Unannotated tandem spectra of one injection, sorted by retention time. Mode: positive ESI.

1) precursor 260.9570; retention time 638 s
104.983 (100), 73.011 (58), 136.955 (46), 106.998 (45), 168.927 (25), 75.027 (11), 138.971 (8), 91.021 (8), 105.991 (7), 78.967 (7), 147.030 (6), 61.011 (6), 80.947 (5), 243.211 (4), 113.042 (4), 122.993 (3), 203.179 (3), 103.975 (3), 222.799 (3), 87.027 (3), 109.102 (3)

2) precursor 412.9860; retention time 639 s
113.003 (100), 218.995 (96), 282.939 (91), 111.996 (52), 412.985 (37), 113.042 (29), 216.979 (27), 131.052 (14), 133.065 (13), 153.035 (13), 69.070 (10), 259.026 (7), 217.986 (6), 112.034 (6), 241.034 (6), 111.027 (6), 226.968 (5), 129.037 (5), 101.042 (5), 104.982 (4), 145.015 (4)

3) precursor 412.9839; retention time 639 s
113.003 (100), 218.995 (95), 282.939 (92), 412.985 (40), 111.995 (36), 113.042 (29), 216.980 (22), 131.053 (13), 133.065 (11), 217.987 (9), 282.968 (9), 259.026 (8), 153.035 (8), 97.065 (7), 142.999 (6), 112.034 (6), 160.002 (6), 389.473 (5), 216.999 (5), 261.171 (5), 87.937 (5), 59.061 (5), 259.820 (4), 125.096 (4), 104.022 (4), 106.080 (4), 68.041 (4), 73.011 (4)

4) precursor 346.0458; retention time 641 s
113.042 (100), 136.955 (83), 104.983 (46), 115.058 (33), 147.030 (32), 145.014 (28), 210.974 (24), 146.022 (22), 73.011 (19), 226.969 (13), 168.927 (11), 81.070 (10), 102.967 (8), 114.050 (7), 82.078 (5), 91.021 (5), 83.086 (5), 58.996 (4), 101.042 (4), 116.983 (3)

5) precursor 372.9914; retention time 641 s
113.042 (100), 136.955 (35), 104.983 (30), 168.927 (19), 145.014 (15), 73.011 (14), 106.998 (9), 147.030 (9), 129.037 (6), 97.065 (5), 91.021 (4), 74.097 (3)

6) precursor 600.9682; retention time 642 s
113.042 (100), 136.955 (77), 104.983 (44), 145.014 (34), 147.030 (34), 115.058 (25), 210.974 (23), 146.022 (20), 73.011 (18), 226.969 (15), 168.927 (14), 81.070 (12), 102.967 (6), 58.996 (6), 82.078 (5), 91.021 (5), 116.983 (5), 101.042 (5), 341.066 (4), 114.050 (4), 69.070 (4), 83.086 (4)

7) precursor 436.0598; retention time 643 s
113.042 (100), 136.955 (37), 129.037 (22), 168.927 (16), 104.983 (15), 282.977 (14), 145.014 (13), 267.000 (12), 97.065 (10), 147.030 (9), 73.011 (8), 75.027 (8), 131.053 (6), 372.992 (6), 106.999 (5), 219.033 (5), 101.042 (5), 69.070 (4), 193.989 (4), 260.958 (4), 171.084 (4), 161.010 (3), 300.989 (3), 115.058 (3)

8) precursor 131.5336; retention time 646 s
88.004 (100), 97.010 (34), 115.964 (27), 111.020 (9), 78.999 (4), 116.972 (4)

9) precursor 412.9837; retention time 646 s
113.003 (100), 282.939 (81), 412.984 (26), 218.995 (20), 111.996 (13), 113.042 (12), 259.026 (12), 131.053 (7), 216.979 (5), 153.035 (5)

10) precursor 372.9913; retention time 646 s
113.042 (100), 136.955 (30), 104.983 (19), 145.014 (19), 168.927 (15), 73.011 (11), 129.037 (8), 147.030 (6), 219.033 (5), 171.084 (5), 97.065 (5), 187.061 (4), 114.050 (4), 282.977 (3), 106.999 (3)

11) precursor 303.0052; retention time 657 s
73.011 (100), 136.955 (62), 149.046 (56), 104.983 (50), 148.038 (28), 117.073 (26), 113.042 (21), 212.990 (10), 147.030 (9), 102.967 (9), 105.991 (7), 115.058 (7), 74.019 (6), 103.975 (5), 116.066 (5), 138.951 (5), 81.070 (5), 91.021 (5), 145.014 (5), 78.967 (4), 115.038 (4), 106.979 (4), 58.995 (3), 168.927 (3), 147.010 (3), 106.999 (3), 146.022 (3), 75.026 (3)

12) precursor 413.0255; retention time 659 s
113.042 (100), 145.014 (49), 194.997 (11), 131.053 (9), 112.034 (8), 129.037 (8), 69.070 (7), 101.042 (6), 130.045 (6), 147.030 (5), 282.939 (5), 104.983 (5), 113.003 (5), 114.050 (5), 176.986 (3), 97.065 (3), 73.011 (3), 99.026 (3)

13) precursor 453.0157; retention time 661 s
322.970 (100), 185.007 (47), 113.042 (23), 453.014 (15), 102.967 (10), 136.955 (9), 111.995 (9), 216.979 (8), 153.035 (7), 363.001 (6), 232.871 (5), 259.025 (5), 104.983 (4), 69.070 (4), 131.053 (4), 151.019 (4), 242.041 (4), 168.927 (4), 97.065 (3), 257.012 (3), 73.011 (3)

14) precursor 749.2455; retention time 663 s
322.970 (100), 453.015 (67), 185.006 (47), 216.978 (28), 363.001 (25), 242.040 (13), 153.035 (12), 151.019 (11), 319.223 (10), 380.005 (8), 225.038 (6), 289.990 (6), 113.042 (6), 177.161 (5), 111.995 (5), 322.932 (5), 248.950 (4), 715.560 (4), 675.195 (4), 126.935 (4), 238.213 (4), 521.166 (4), 61.026 (3)

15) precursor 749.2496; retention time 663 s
322.970 (100), 453.015 (73), 185.007 (52), 363.001 (34), 216.979 (31), 242.041 (14), 151.019 (14), 111.995 (11), 380.002 (10), 153.035 (9), 289.990 (7), 288.981 (7), 215.970 (6), 319.224 (6), 100.052 (5), 300.336 (5), 507.751 (5), 436.334 (5), 403.170 (5), 339.207 (5), 248.949 (5), 84.020 (4)

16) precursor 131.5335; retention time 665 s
88.004 (100), 97.010 (37), 115.964 (28), 111.020 (12), 78.999 (6), 116.972 (4)

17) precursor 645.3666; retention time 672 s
351.147 (100), 369.158 (18), 351.215 (13), 351.252 (10), 189.005 (10), 185.011 (9), 157.016 (9), 237.079 (8), 253.075 (8), 317.209 (6), 295.081 (5), 131.000 (5), 181.052 (5), 209.012 (5), 170.995 (5), 203.022 (5), 199.027 (4), 411.234 (4), 134.014 (4)

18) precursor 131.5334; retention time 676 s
88.004 (100), 97.010 (37), 115.964 (27), 111.020 (12), 78.999 (6), 87.004 (4), 116.972 (4), 113.964 (3)

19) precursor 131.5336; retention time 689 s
88.004 (100), 97.010 (46), 115.964 (30), 111.020 (13), 87.004 (8), 113.964 (5), 78.999 (5), 99.014 (4), 116.972 (3)

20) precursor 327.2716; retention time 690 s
95.016 (100), 327.272 (39), 77.006 (33), 118.032 (9), 69.070 (6), 97.101 (5), 95.086 (4), 309.262 (4), 81.070 (4), 71.086 (4), 109.101 (4), 83.086 (4)

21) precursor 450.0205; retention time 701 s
113.042 (100), 145.014 (30), 74.097 (19), 131.053 (11), 194.996 (10), 163.025 (7), 176.986 (6), 114.050 (5), 101.042 (5), 71.086 (3), 258.940 (3)

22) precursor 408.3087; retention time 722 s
81.019 (100), 250.178 (84), 94.027 (37), 221.175 (27), 266.173 (22), 178.121 (15), 164.105 (13), 206.152 (13), 136.073 (12), 236.162 (12), 150.089 (12), 192.136 (11), 108.042 (10), 122.058 (7), 95.034 (5), 248.163 (4), 220.168 (4), 266.200 (3)

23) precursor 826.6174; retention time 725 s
250.178 (100), 81.019 (96), 221.176 (53), 441.300 (48), 266.173 (27), 94.026 (24), 236.162 (20), 178.121 (18), 164.105 (17), 192.136 (15), 362.303 (15), 206.152 (14), 136.074 (9), 150.089 (9), 108.042 (8), 248.163 (8), 220.168 (8), 424.422 (6), 414.373 (5), 306.867 (5), 59.050 (4), 70.058 (4)

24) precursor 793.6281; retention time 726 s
250.178 (100), 81.019 (89), 221.176 (79), 266.173 (31), 94.026 (27), 236.163 (23), 150.089 (15), 206.152 (14), 178.121 (14), 164.105 (14), 220.168 (11), 362.305 (11), 192.137 (11), 136.073 (9), 108.042 (7), 122.058 (5), 248.162 (4), 294.168 (4), 222.183 (4), 249.170 (3), 95.034 (3)

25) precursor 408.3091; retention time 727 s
81.019 (100), 250.178 (67), 94.026 (39), 221.177 (26), 164.105 (18), 178.121 (16), 236.163 (16), 150.089 (13), 266.174 (12), 206.152 (12), 136.073 (11), 192.136 (10), 108.043 (7), 393.900 (6), 165.018 (5), 111.058 (5), 62.070 (4)

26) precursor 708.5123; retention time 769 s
495.267 (100), 439.203 (66), 551.329 (44), 383.141 (40), 607.388 (32), 57.070 (25), 663.459 (21), 327.079 (18), 433.850 (5), 97.051 (4), 61.070 (4)

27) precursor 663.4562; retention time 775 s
495.267 (100), 439.203 (61), 383.142 (57), 551.328 (42), 57.070 (35), 327.077 (31), 607.392 (20), 663.452 (8), 334.199 (7), 483.715 (6), 223.920 (6), 56.979 (4)

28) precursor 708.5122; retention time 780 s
495.267 (100), 439.202 (59), 607.394 (36), 551.330 (33), 383.142 (33), 57.070 (22), 663.451 (21), 327.079 (13), 495.338 (6), 279.861 (5), 208.052 (5), 168.825 (4), 117.049 (4), 57.045 (4), 70.954 (4)

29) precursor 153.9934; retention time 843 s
101.011 (100), 90.001 (62), 89.002 (34), 113.017 (27), 112.967 (25), 119.957 (18), 71.941 (17), 99.006 (15), 92.006 (13), 117.960 (13), 112.018 (12), 137.968 (10), 98.007 (8), 135.970 (7), 142.973 (7), 80.996 (7), 110.016 (5), 118.960 (4), 130.977 (4), 140.976 (4), 79.997 (3), 136.971 (3)

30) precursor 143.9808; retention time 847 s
79.018 (100), 70.013 (37), 88.023 (34), 120.965 (27), 91.028 (12), 56.965 (11), 80.016 (8), 102.954 (5), 100.033 (4), 61.928 (3), 61.008 (3), 82.023 (3)

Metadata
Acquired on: Q Exactive
Study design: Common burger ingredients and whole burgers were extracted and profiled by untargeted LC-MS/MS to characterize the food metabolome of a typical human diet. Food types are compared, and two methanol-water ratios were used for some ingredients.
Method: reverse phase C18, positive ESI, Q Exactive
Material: Onions
Extract: methanol-water 1:1
Project: Burger ingredients common human diet
MassIVE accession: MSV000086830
